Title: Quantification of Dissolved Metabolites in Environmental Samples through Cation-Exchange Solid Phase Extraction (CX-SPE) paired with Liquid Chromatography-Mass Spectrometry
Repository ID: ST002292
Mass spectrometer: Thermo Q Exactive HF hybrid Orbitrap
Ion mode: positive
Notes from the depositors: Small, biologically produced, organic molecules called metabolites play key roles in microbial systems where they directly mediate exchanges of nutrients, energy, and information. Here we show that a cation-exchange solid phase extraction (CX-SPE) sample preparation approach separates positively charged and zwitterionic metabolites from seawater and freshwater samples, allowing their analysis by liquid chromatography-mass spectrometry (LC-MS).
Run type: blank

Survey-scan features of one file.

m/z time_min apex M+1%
378.191 1.55 5.2e4 -
297.112 1.56 1.2e5 -
362.196 1.56 1.2e5 -
348.217 1.56 1.1e5 -
432.238 1.56 1.0e5 -
209.154 1.56 1.0e5 -
296.129 1.56 1.0e5 -
358.164 1.56 9.6e4 -
332.222 1.56 9.2e4 -
320.150 1.56 8.6e4 -
415.211 1.56 8.4e4 -
319.191 1.56 8.3e4 -
329.139 1.56 7.9e4 -
333.217 1.56 7.7e4 -
362.233 1.56 7.1e4 -
253.180 1.56 6.5e4 -
375.228 1.56 6.4e4 -
372.181 1.56 6.0e4 -
303.159 1.58 1.5e5 -
243.138 1.58 1.4e5 -
191.128 1.58 1.3e5 -
348.181 1.58 1.2e5 -
101.060 1.58 1.2e5 -
231.139 1.58 1.2e5 -
322.165 1.58 1.2e5 -
317.139 1.58 1.1e5 -
350.197 1.58 1.0e5 -
364.212 1.58 1.0e5 -
261.185 1.58 9.4e4 -
348.127 1.58 8.7e4 -
265.180 1.58 8.6e4 -
105.034 1.58 8.2e4 -
272.186 1.58 8.0e4 -
293.175 1.58 7.9e4 -
341.080 1.58 7.5e4 -
291.196 1.58 7.0e4 -
343.154 1.58 6.8e4 -
364.176 1.58 5.4e4 -
354.228 1.58 5.4e4 -
287.164 1.59 1.5e5 -
318.207 1.59 1.5e5 -
285.149 1.59 1.4e5 -
237.149 1.59 1.4e5 -
287.128 1.59 1.4e5 -
346.202 1.59 1.3e5 -
277.144 1.59 1.3e5 -
334.165 1.59 1.3e5 -
324.238 1.59 1.1e5 -
245.154 1.59 1.1e5 -
320.223 1.59 1.0e5 -
235.170 1.59 9.9e4 -
350.233 1.59 9.6e4 -
255.138 1.59 8.7e4 -
277.155 1.59 8.7e4 -
256.137 1.59 8.1e4 -
253.122 1.59 8.1e4 -
281.175 1.59 7.8e4 -
315.123 1.59 7.8e4 -
245.081 1.59 7.3e4 -
321.217 1.59 6.5e4 -
190.050 1.59 6.4e4 -
340.156 1.59 6.3e4 -
344.186 1.61 1.5e5 -
229.122 1.61 1.5e5 -
608.103 1.61 1.4e5 -
384.296 1.61 1.2e5 -
251.164 1.61 1.2e5 -
277.180 1.61 1.1e5 -
511.158 1.61 1.1e5 -
315.160 1.61 1.1e5 -
352.213 1.61 1.0e5 -
267.102 1.61 1.0e5 -
319.202 1.61 1.0e5 -
376.212 1.61 9.8e4 -
291.123 1.61 9.4e4 -
272.129 1.61 9.3e4 -
266.211 1.61 9.2e4 -
347.196 1.61 8.9e4 -
265.144 1.61 8.3e4 -
155.047 1.61 8.2e4 -
284.167 1.61 7.5e4 -
331.202 1.61 7.5e4 -
277.107 1.61 6.6e4 -
289.107 1.61 6.3e4 -
223.133 1.63 1.5e5 -
195.138 1.63 1.4e5 -
305.175 1.63 1.4e5 -
336.217 1.63 1.3e5 -
328.155 1.63 1.2e5 -
239.165 1.63 1.1e5 -
279.159 1.63 1.0e5 -
322.238 1.63 1.0e5 -
346.165 1.63 1.0e5 -
338.233 1.63 9.6e4 -
267.159 1.63 9.6e4 -
282.113 1.63 9.4e4 -
300.196 1.63 9.3e4 -
366.228 1.63 8.8e4 -
293.158 1.63 8.7e4 -
251.128 1.63 8.4e4 -
